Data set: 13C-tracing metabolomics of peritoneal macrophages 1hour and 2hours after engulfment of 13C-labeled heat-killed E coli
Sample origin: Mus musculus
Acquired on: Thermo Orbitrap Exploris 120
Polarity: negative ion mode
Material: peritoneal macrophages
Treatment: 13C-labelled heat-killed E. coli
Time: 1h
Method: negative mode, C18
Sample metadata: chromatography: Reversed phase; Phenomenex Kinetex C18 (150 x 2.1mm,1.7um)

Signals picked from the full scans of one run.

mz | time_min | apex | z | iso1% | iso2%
83.025 | 3.67 | 1.8e6 | - | - | -
593.373 | 3.68 | 8.2e5 | - | - | -
117.929 | 3.69 | 6.7e6 | - | - | -
534.409 | 3.69 | 1.8e6 | - | - | -
116.929 | 3.70 | 5.8e7 | - | - | -
118.927 | 3.70 | 1.7e6 | - | - | -
701.594 | 3.70 | 7.1e5 | 1 | 46 | -
792.532 | 3.70 | 1.1e6 | 1 | 53 | -
473.385 | 3.70 | 7.9e5 | 1 | 39 | -
533.406 | 3.71 | 5.7e6 | - | - | -
766.539 | 3.71 | 1.6e6 | 1 | 60 | 23
776.560 | 3.71 | 7.4e5 | - | - | -
391.305 | 3.71 | 2.8e6 | 1 | 24 | 3
786.529 | 3.71 | 2.7e6 | 1 | 47 | -
788.545 | 3.71 | 1.8e6 | 1 | 48 | 9
810.529 | 3.71 | 1.8e6 | 1 | 44 | -
155.002 | 3.71 | 1.4e6 | - | - | -
838.561 | 3.71 | 1.4e6 | 1 | 52 | 27
89.024 | 3.71 | 1.3e6 | - | - | -
816.576 | 3.71 | 8.4e5 | 1 | 50 | 13
812.545 | 3.71 | 7.8e5 | 1 | 53 | 17
377.086 | 3.72 | 2.4e6 | 1 | 12 | 32
365.219 | 3.72 | 1.8e6 | 1 | 15 | 8
92.928 | 3.72 | 1.7e6 | - | - | -
305.197 | 3.72 | 1.7e6 | - | - | -
94.925 | 3.72 | 1.3e6 | - | - | -
221.121 | 3.72 | 1.0e6 | 1 | 12 | -
255.233 | 3.72 | 9.9e5 | 1 | 19 | -
127.001 | 3.72 | 8.3e5 | - | - | -
136.892 | 3.73 | 7.4e6 | - | - | -
519.391 | 3.73 | 3.2e6 | 1 | 30 | 5
351.203 | 3.73 | 1.2e6 | - | - | -
141.017 | 3.73 | 4.2e6 | - | - | -
516.956 | 3.73 | 9.9e5 | - | - | -
518.953 | 3.73 | 7.5e5 | 1 | 23 | -
141.017 | 3.74 | 9.0e6 | 1 | 4 | 1
127.001 | 3.74 | 2.4e6 | 1 | 3 | -
116.929 | 3.75 | 8.4e6 | - | - | -
200.893 | 3.75 | 4.6e6 | - | - | -
201.893 | 3.75 | 7.8e5 | 1 | 6 | -
134.895 | 3.76 | 2.7e7 | 1 | 0 | 35
135.895 | 3.76 | 3.2e6 | 1 | 5 | 29
132.900 | 3.76 | 1.4e6 | - | - | -
122.970 | 3.76 | 1.9e6 | - | - | -
118.924 | 3.77 | 3.1e6 | - | - | -
239.078 | 3.77 | 2.1e6 | 1 | 8 | -
360.839 | 3.77 | 1.8e6 | 1 | 27 | 25
98.972 | 3.77 | 1.6e6 | - | - | -
96.960 | 3.77 | 1.2e6 | - | - | -
234.820 | 3.77 | 8.2e5 | - | - | -
278.870 | 3.77 | 1.1e6 | - | - | -
474.793 | 3.77 | 7.9e5 | 1 | 32 | 76
180.941 | 3.78 | 9.6e5 | - | - | -
178.945 | 3.78 | 1.6e6 | - | - | -
145.963 | 3.78 | 1.6e6 | - | - | -
276.875 | 3.78 | 3.6e6 | - | - | -
198.897 | 3.78 | 8.9e5 | - | - | -
277.874 | 3.78 | 7.4e5 | 1 | 7 | 28
134.895 | 3.79 | 2.3e7 | - | - | -
337.797 | 3.79 | 7.1e5 | 1 | 9 | -
340.796 | 3.79 | 1.0e6 | 1 | 16 | 39
338.795 | 3.79 | 8.3e5 | - | - | -
197.808 | 3.80 | 8.2e5 | - | - | -
195.811 | 3.80 | 7.2e5 | - | - | -
117.929 | 3.83 | 8.3e5 | - | - | -
96.970 | 3.83 | 7.2e5 | - | - | -
116.929 | 3.83 | 6.9e6 | - | - | -
216.854 | 3.84 | 1.6e6 | - | - | -
294.831 | 3.84 | 8.9e5 | 1 | 25 | 8
116.929 | 3.85 | 7.2e6 | - | - | -
117.929 | 3.86 | 8.3e5 | - | - | -
134.895 | 3.86 | 1.3e7 | - | - | -
116.929 | 3.87 | 7.3e6 | - | - | -
136.892 | 3.87 | 4.5e6 | - | - | -
145.963 | 3.89 | 1.4e6 | - | - | -
141.017 | 3.90 | 8.1e5 | - | - | -
116.929 | 3.94 | 5.9e6 | - | - | -
194.906 | 3.96 | 4.8e6 | - | - | -
145.963 | 3.96 | 1.3e6 | - | - | -
195.906 | 3.96 | 8.2e5 | 1 | 9 | -
116.929 | 3.96 | 5.6e6 | - | - | -
141.017 | 3.96 | 1.7e6 | - | - | -
116.929 | 3.97 | 6.2e6 | - | - | -
134.895 | 3.99 | 3.8e6 | - | - | -
145.963 | 4.00 | 1.3e6 | - | - | -
134.895 | 4.03 | 3.3e6 | - | - | -
116.929 | 4.04 | 5.6e6 | - | - | -
194.906 | 4.09 | 3.4e6 | - | - | -
141.017 | 4.09 | 8.9e5 | - | - | -
116.929 | 4.11 | 4.9e6 | - | - | -
134.895 | 4.16 | 1.6e6 | - | - | -
141.017 | 4.16 | 7.3e5 | - | - | -
145.963 | 4.21 | 1.3e6 | - | - | -
116.929 | 4.25 | 3.9e6 | - | - | -
116.929 | 4.27 | 3.9e6 | - | - | -
134.895 | 4.28 | 1.5e6 | - | - | -
162.893 | 4.28 | 7.2e5 | - | - | -
162.893 | 4.29 | 7.0e5 | - | - | -
116.929 | 4.30 | 3.8e6 | - | - | -
134.895 | 4.33 | 1.1e6 | - | - | -
134.895 | 4.35 | 1.2e6 | - | - | -
162.893 | 4.35 | 7.1e5 | - | - | -
145.963 | 4.36 | 1.3e6 | - | - | -
116.929 | 4.38 | 3.4e6 | 1 | 0 | -
145.963 | 4.39 | 1.3e6 | - | - | -
145.963 | 4.41 | 1.3e6 | - | - | -
116.929 | 4.45 | 3.2e6 | - | - | -
145.963 | 4.46 | 1.3e6 | - | - | -
162.893 | 4.46 | 7.1e5 | - | - | -
162.893 | 4.48 | 6.9e5 | - | - | -
116.929 | 4.49 | 3.1e6 | - | - | -
145.963 | 4.52 | 1.3e6 | - | - | -
162.893 | 4.52 | 7.0e5 | - | - | -
145.963 | 4.53 | 1.3e6 | - | - | -
116.929 | 4.54 | 3.0e6 | - | - | -
145.963 | 4.55 | 1.3e6 | - | - | -
162.893 | 4.56 | 7.1e5 | - | - | -
134.895 | 4.57 | 1.0e6 | - | - | -
116.929 | 4.60 | 3.0e6 | - | - | -
116.929 | 4.64 | 3.0e6 | - | - | -
134.895 | 4.64 | 7.5e5 | - | - | -
116.929 | 4.65 | 2.9e6 | - | - | -
145.963 | 4.66 | 1.3e6 | - | - | -
116.929 | 4.72 | 2.8e6 | - | - | -
145.963 | 4.73 | 1.3e6 | - | - | -
202.079 | 4.74 | 1.3e6 | - | - | -
145.963 | 4.77 | 1.3e6 | - | - | -
116.929 | 4.77 | 2.8e6 | - | - | -
134.895 | 4.78 | 7.6e5 | - | - | -
194.906 | 4.79 | 1.7e6 | - | - | -
116.929 | 4.81 | 2.6e6 | - | - | -
134.895 | 4.82 | 9.2e5 | - | - | -
116.929 | 4.85 | 2.7e6 | - | - | -
116.929 | 4.87 | 2.7e6 | - | - | -
